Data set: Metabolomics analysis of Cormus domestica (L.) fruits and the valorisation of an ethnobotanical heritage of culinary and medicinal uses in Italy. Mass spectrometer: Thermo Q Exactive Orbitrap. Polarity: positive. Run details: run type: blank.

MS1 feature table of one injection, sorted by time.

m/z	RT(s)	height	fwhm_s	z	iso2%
267.1951	148	6.0e5	93	-	-
136.0755	148	5.7e5	89	-	-
211.1437	148	6.7e5	481	-	-
317.3047	150	5.1e5	8	-	-
139.0387	150	1.5e6	2	-	-
112.0391	151	6.8e5	192	-	-
86.0599	152	1.4e6	282	-	-
90.0548	152	7.5e5	172	-	-
123.0438	153	2.0e6	189	-	-
111.0439	153	1.9e6	198	-	-
139.0387	153	1.8e6	4	-	-
153.0544	153	1.8e6	8	-	-
144.0653	153	9.9e5	188	-	-
141.0544	153	9.5e5	191	-	-
83.0602	153	6.8e5	38	-	-
215.1276	153	4.7e5	107	-	-
157.0969	153	4.5e5	121	-	-
136.0755	154	6.0e5	24	-	-
87.0439	154	2.7e6	120	-	-
85.0282	154	1.6e6	80	-	-
95.0853	154	1.1e6	89	-	-
115.0500	154	6.4e5	180	-	-
97.0283	155	1.7e6	45	-	-
88.0391	155	4.6e5	30	-	-
153.0544	156	1.5e6	2	-	-
104.9632	157	1.3e6	203	-	-
164.9800	158	4.9e5	150	-	-
139.0387	159	2.0e6	4	-	-
153.0544	159	1.9e6	5	-	-
71.0853	159	1.2e6	8	-	-
113.0344	159	9.6e5	216	-	-
111.1166	159	8.5e5	80	-	-
97.0395	159	6.9e5	258	-	-
151.1479	159	6.3e5	86	-	-
97.1009	159	6.0e5	66	-	-
85.1009	159	5.7e5	13	-	-
100.0391	159	5.4e5	175	-	-
146.1173	159	5.2e5	144	-	-
98.0599	159	4.9e5	50	-	-
180.0863	159	4.7e5	12	-	-
167.0339	159	4.4e5	10	-	-
83.0489	160	5.0e5	105	-	-
112.9656	163	6.4e5	217	-	-
153.0544	168	1.7e6	6	-	-
107.0490	168	7.6e5	109	-	-
135.0802	168	7.3e5	236	-	-
139.0500	169	4.9e5	258	-	-
139.0387	169	2.2e6	10	-	-
153.0544	169	1.9e6	2	-	-
329.2683	169	1.2e6	153	-	-
126.0548	169	9.6e5	195	-	-
327.3365	169	7.4e5	61	-	-
385.3460	169	6.4e5	59	-	-
185.0417	169	5.8e5	183	-	-
141.0180	169	4.7e5	91	-	-
167.0339	169	4.7e5	5	-	-
297.2786	169	4.6e5	18	-	-
342.3080	169	4.5e5	4	-	-
157.0494	169	4.4e5	21	-	-
311.1637	170	1.8e6	25	-	-
124.0391	170	1.8e6	262	-	-
151.0752	170	1.1e6	260	-	-
143.0336	170	1.0e6	180	-	-
152.0704	170	7.0e5	212	-	-
76.0755	170	6.8e5	41	-	-
295.2270	170	6.2e5	15	-	-
217.1583	170	5.5e5	198	-	-
177.1635	170	5.2e5	56	-	-
149.1322	170	5.1e5	55	-	-
230.0889	170	4.6e5	53	-	-
85.1009	170	4.4e5	5	-	-
113.1323	170	8.0e5	39	-	-
370.3545	170	7.5e5	105	-	-
300.2610	170	7.3e5	17	-	-
155.0812	170	5.3e5	290	-	-
146.1537	170	5.3e5	41	-	-
123.0995	170	5.2e5	47	-	-
160.0965	170	4.8e5	76	-	-
278.2476	170	4.8e5	13	-	-
311.2941	170	4.7e5	12	-	-
419.3151	170	4.7e5	28	-	-
166.0861	170	4.4e5	98	-	-
142.0860	171	5.6e5	96	-	-
139.0387	172	1.6e6	4	-	-
153.0544	173	1.6e6	4	-	-
348.3103	175	1.7e6	24	-	-
427.4324	175	1.2e6	61	-	-
289.2734	175	5.1e5	17	-	-
275.2578	175	1.3e6	55	-	-
281.2664	175	7.8e5	40	-	-
341.2683	175	7.0e5	87	-	-
284.2856	175	6.1e5	106	-	-
300.2893	175	5.1e5	43	-	-
419.3151	175	4.7e5	11	-	-
141.0656	175	4.5e5	227	-	-
217.1047	175	1.1e6	3	-	-
240.1802	175	1.0e6	3	-	-
250.0859	177	4.4e5	6	-	-
139.0387	178	1.7e6	7	-	-
136.0753	178	5.2e5	3	-	-
153.0544	179	1.7e6	7	-	-
100.0755	179	7.1e5	227	-	-
217.1061	179	6.4e5	7	-	-
215.1273	179	4.8e5	4	-	-
88.0391	179	4.4e5	7	-	-
136.0753	180	5.6e5	2	-	-
197.1282	181	7.6e5	480	-	-
136.0753	182	5.0e5	3	-	-
139.0387	184	1.9e6	6	-	-
153.0544	184	1.5e6	4	-	-
191.1791	184	9.4e5	261	-	-
217.1056	184	6.7e5	8	-	-
136.0752	184	5.7e5	3	-	-
183.1741	184	5.5e5	135	-	-
337.2496	184	4.5e5	18	-	-
153.0543	187	1.5e6	1	-	-
167.0701	187	5.5e5	1	-	-
130.0497	188	1.5e6	267	-	-
167.0703	188	5.4e5	7	-	-
120.9806	189	2.0e6	8	-	-
139.0386	189	1.4e6	2	-	-
113.9635	189	4.7e5	4	-	-
217.1055	191	6.7e5	15	-	-
139.0386	191	1.4e6	2	-	-
181.0844	191	4.4e5	8	-	-
102.0912	194	2.6e6	226	-	-
139.0387	194	1.9e6	4	-	-
153.0544	194	1.6e6	48	-	-
138.0547	194	1.1e6	265	-	-
136.1119	194	1.0e6	63	-	-
128.0704	194	9.8e5	226	-	-
97.0646	194	8.5e5	43	-	-
144.1017	194	7.3e5	192	-	-
109.0283	194	7.3e5	98	-	-
112.0616	194	7.0e5	18	-	-
117.1020	194	6.4e5	203	-	-
181.0850	194	5.5e5	8	-	-
271.1901	194	5.4e5	208	-	-
149.0595	194	4.6e5	26	-	-
180.0733	194	4.6e5	3	-	-
141.0180	194	4.5e5	19	-	-
284.2945	195	1.5e6	76	-	-
200.2370	195	1.0e6	83	-	-
121.0282	195	6.4e5	23	-	-
250.0859	195	5.0e5	24	-	-
419.3150	195	4.6e5	18	-	-
167.0704	195	5.9e5	81	-	-
239.2000	195	5.1e5	137	-	-
120.9807	196	1.6e6	12	-	-
112.0755	198	4.6e5	58	-	-
217.1064	201	7.0e5	15	-	-
180.1591	201	5.9e5	6	-	-
157.0833	202	1.8e6	48	-	-
149.0707	203	1.7e6	114	-	-
261.1305	203	5.5e5	23	-	-
112.0755	203	4.7e5	12	-	-
284.2067	203	4.7e5	8	-	-
120.9807	205	1.5e6	5	-	-
223.2053	206	6.2e5	243	-	-
333.2900	206	5.4e5	40	-	-
303.2890	207	5.2e5	82	-	-
174.1486	207	4.5e5	34	-	-
319.2839	207	1.0e6	104	-	-
253.1794	207	6.6e5	201	-	-
363.3101	207	4.5e5	83	-	-
419.3151	208	4.6e5	3	-	-
139.0387	208	2.0e6	14	-	-
129.0656	208	1.1e6	346	-	-
251.2002	208	6.2e5	221	-	-
146.0598	208	5.2e5	359	-	-
272.2304	208	4.4e5	28	-	-
136.0731	210	6.2e5	35	-	-
139.0387	212	1.9e6	6	-	-
217.1065	212	6.6e5	9	-	-
83.0489	212	5.1e5	35	-	-
120.9807	214	1.3e6	4	-	-
284.2066	214	6.4e5	3	-	-
256.1751	214	4.6e5	2	-	-
261.1306	215	9.0e5	4	-	-
155.0700	216	1.4e6	179	-	-
217.1065	216	7.0e5	7	-	-
342.3080	217	4.3e5	9	-	-
245.0629	218	7.0e5	17	-	-
139.9527	218	5.1e5	393	-	-
139.0387	218	1.5e6	4	-	-
184.1329	219	4.4e5	13	-	-
120.9807	220	1.2e6	4	-	-
161.9810	220	1.1e6	261	-	-
268.1388	221	8.2e5	30	-	-
125.0595	224	1.6e6	221	-	-
155.0701	224	1.4e6	16	-	-
76.0755	224	7.2e5	30	-	-
96.0442	224	6.3e5	50	-	-
97.1010	224	4.6e5	4	-	-
156.0806	225	7.9e5	36	-	-
149.0343	225	4.4e5	9	-	-
91.0388	225	1.1e6	255	-	-
298.2740	226	4.4e5	4	-	-
162.9913	227	2.9e6	435	-	-
120.9807	227	1.2e6	6	-	-
173.0809	227	1.8e6	21	-	-
187.0963	227	1.3e6	247	-	-
104.0704	227	8.2e5	189	-	-
158.1173	227	7.9e5	257	-	-
145.1333	227	6.3e5	60	-	-
136.0752	227	5.7e5	62	-	-
195.0622	227	5.4e5	22	-	-
300.2015	230	6.0e5	25	-	-
287.0805	231	7.3e5	81	-	-
333.2901	231	4.7e5	18	-	-
195.1741	231	4.5e5	7	-	-
328.1600	233	5.1e5	21	-	-
283.1749	234	1.5e6	42	-	-
345.2995	234	9.7e5	133	-	-
305.1568	234	6.9e5	19	-	-
319.1361	234	6.9e5	21	-	-
333.1152	234	5.5e5	26	-	-
314.1807	234	4.6e5	18	-	-
153.0544	236	1.3e6	2	-	-
120.9806	236	1.0e6	5	-	-
169.0466	238	1.3e6	4	-	-
115.0388	238	1.6e6	14	-	-
153.0544	239	1.2e6	4	-	-
156.0806	239	9.9e5	24	-	-
196.0939	239	4.7e5	2	-	-
174.1122	240	8.2e5	4	-	-
156.1017	240	6.5e5	20	-	-
300.2014	242	7.5e5	4	-	-
328.2327	242	4.9e5	3	-	-
305.1568	243	7.2e5	4	-	-
328.1599	243	5.3e5	4	-	-
319.1360	243	7.2e5	4	-	-
333.1153	243	6.7e5	4	-	-
314.1807	243	4.5e5	4	-	-
155.0700	244	1.4e6	5	-	-
153.0544	244	1.2e6	3	-	-
232.1540	244	6.3e5	87	-	-
153.0071	244	5.8e5	5	-	-
194.0073	245	6.5e5	228	-	-
214.1435	245	4.3e5	29	-	-
139.0387	246	1.7e6	15	-	-
155.0700	246	1.2e6	4	-	-
139.0387	248	1.2e6	2	-	-
153.0544	248	1.1e6	2	-	-
160.1330	248	5.0e5	27	-	-
139.0388	250	1.5e6	34	-	-
153.0544	250	1.3e6	1	-	-
120.0554	250	5.5e5	243	-	-
125.0707	250	4.3e5	68	-	-
167.0673	251	6.1e5	23	-	-
155.0700	251	1.2e6	2	-	-
259.1173	251	4.4e5	13	-	-
386.2380	252	5.5e5	12	-	-
333.1518	252	4.8e5	8	-	-
155.0699	253	1.1e6	3	-	-
153.0544	254	1.1e6	4	-	-
228.1592	254	6.5e5	53	-	-
398.2321	254	4.4e5	13	-	-
344.2276	254	1.6e6	13	-	-
372.1860	254	1.2e6	13	-	-
358.2068	254	1.1e6	12	-	-
149.0343	254	4.4e5	33	-	-
327.2010	255	6.0e5	19	-	-
146.1173	255	4.3e5	7	-	-
363.1621	255	1.1e6	12	-	-
153.0072	255	6.4e5	10	-	-
273.0941	255	4.9e5	4	-	-
155.0700	256	1.2e6	4	-	-
127.0500	256	5.1e5	425	-	-
169.0857	256	2.0e6	186	-	-
150.1275	256	8.4e5	71	-	-
349.1829	257	1.3e6	11	-	-
372.2588	257	6.1e5	11	-	-
136.9894	257	2.4e6	237	-	-
120.9807	257	7.7e5	46	-	-
153.0544	258	1.0e6	3	-	-
400.2174	258	4.7e5	10	-	-
191.0674	258	4.5e5	13	-	-
377.1414	258	1.4e6	12	-	-
194.1748	258	5.8e5	41	-	-
214.1435	259	4.7e5	17	-	-
285.2421	259	1.9e6	155	-	-
153.0543	259	1.2e6	2	-	-
109.0646	259	1.2e6	188	-	-
238.2009	259	1.0e6	52	-	-
165.0909	259	8.5e5	237	-	-
310.3101	259	7.0e5	99	-	-
136.0754	259	6.5e5	40	-	-
312.1656	259	6.0e5	20	-	-
412.4012	259	5.5e5	8	-	-
249.1571	259	5.5e5	23	-	-
153.0070	259	5.2e5	3	-	-
240.2318	259	4.7e5	2	-	-
240.1802	259	4.5e5	13	-	-
363.3101	259	4.5e5	28	-	-
186.1122	259	4.3e5	7	-	-
170.0961	260	4.9e5	278	-	-
76.0755	260	4.5e5	19	-	-
155.0700	260	1.1e6	8	-	-
153.0544	261	1.2e6	2	-	-
213.1117	261	4.6e5	11	-	-
153.0066	261	4.4e5	6	-	-
193.0829	262	1.1e6	47	-	-
216.1592	262	9.3e5	63	-	-
344.2275	263	9.8e5	3	-	-
172.1693	263	7.1e5	13	-	-
317.1204	263	6.7e5	20	-	-
195.0988	263	5.7e5	90	-	-
327.2010	263	4.8e5	4	-	-
349.1828	263	9.1e5	3	-	-
363.1621	263	7.7e5	3	-	-
211.0935	263	6.2e5	79	-	-
171.0988	264	1.4e6	13	-	-
377.1413	264	1.0e6	3	-	-
358.2067	264	6.2e5	3	-	-
372.1859	264	7.8e5	3	-	-
230.1748	265	2.0e6	54	-	-
232.1904	265	1.3e6	49	-	-
202.1435	265	8.5e5	56	-	-
214.1798	266	1.9e6	73	-	-
155.0700	266	1.3e6	2	-	-
153.0543	266	1.2e6	3	-	-
83.0602	267	4.9e5	28	-	-
210.1177	268	8.3e5	29	-	-
155.0698	268	1.1e6	1	-	-
217.1583	269	4.4e5	13	-	-
153.0544	270	1.1e6	6	-	-
314.2766	271	1.0e6	115	-	-
360.3184	271	3.0e6	114	-	-
376.3416	273	1.3e6	10	-	-
193.1432	273	7.1e5	60	-	-
128.1068	273	6.3e5	148	-	-
213.1116	273	4.4e5	7	-	-
153.0067	273	5.0e5	3	-	-
199.0963	274	4.7e5	12	-	-
215.1249	274	2.8e6	38	1	-
125.0387	274	2.5e6	312	-	-
205.0829	274	4.5e5	8	-	-
185.1171	275	2.5e6	55	-	-
203.0912	275	5.2e5	5	-	-
393.2091	275	2.9e6	4	1	-
225.0730	275	2.3e6	4	-	-
248.1490	275	1.6e6	4	-	-
371.2272	275	9.1e5	4	-	-
403.2364	275	4.6e5	4	-	-
416.2850	276	1.1e6	4	-	-
171.0652	276	9.2e5	5	-	-
385.2064	276	5.5e5	4	-	-
399.1858	276	6.1e5	4	-	-
421.1676	277	2.9e6	4	1	-
407.1883	277	2.5e6	4	1	-
416.2122	277	3.3e6	5	1	-
402.2329	277	2.8e6	5	-	-
430.2642	277	1.2e6	4	-	-
444.2434	277	8.7e5	5	-	-
272.1854	277	6.9e5	49	-	-
113.1323	278	4.4e5	3	-	-
213.1115	278	4.4e5	7	-	-
155.0700	279	1.1e6	4	-	-
357.2996	279	5.9e5	204	-	-
167.0704	279	4.4e5	10	-	-
153.0544	279	1.2e6	11	-	-
209.0779	280	6.6e5	87	-	-
393.2090	281	8.1e5	3	-	-
275.0734	281	2.1e6	7	-	-
377.1777	282	9.1e5	4	-	-
298.1494	282	1.8e6	7	-	-
270.1180	282	1.1e6	8	-	-
372.2222	282	9.6e5	5	-	-
149.0959	284	4.4e5	36	-	-
155.0701	284	1.2e6	61	-	-
149.0343	284	4.8e5	21	-	-
274.1646	285	8.0e5	41	-	-
244.1541	286	6.3e5	52	-	-
251.0887	286	5.1e5	54	-	-
153.0543	286	1.2e6	4	-	-
199.0964	286	5.5e5	17	-	-
164.1431	288	5.1e5	57	-	-
172.1152	289	4.8e5	36	-	-
223.0936	289	8.7e5	54	-	-
206.1209	289	4.9e5	16	-	-
363.3100	289	4.5e5	20	-	-
361.3209	289	4.4e5	3	-	-
185.0809	289	4.4e5	25	-	-
298.2738	289	4.3e5	28	-	-
139.0751	291	2.1e6	92	-	-
139.0387	291	1.5e6	26	-	-
185.0417	291	5.5e5	90	-	-
167.0704	291	5.5e5	11	-	-
107.0490	291	5.2e5	17	-	-
149.0595	291	5.2e5	48	-	-
121.0282	291	5.0e5	18	-	-
89.0708	291	5.0e5	198	-	-
225.1845	291	4.8e5	4	-	-
303.2891	291	4.4e5	16	-	-
262.1646	291	8.5e5	53	-	-
173.9846	292	3.2e6	135	-	-
265.1473	292	2.0e6	30	-	-
361.1464	292	1.0e6	6	-	-
347.1310	292	5.5e5	34	-	-
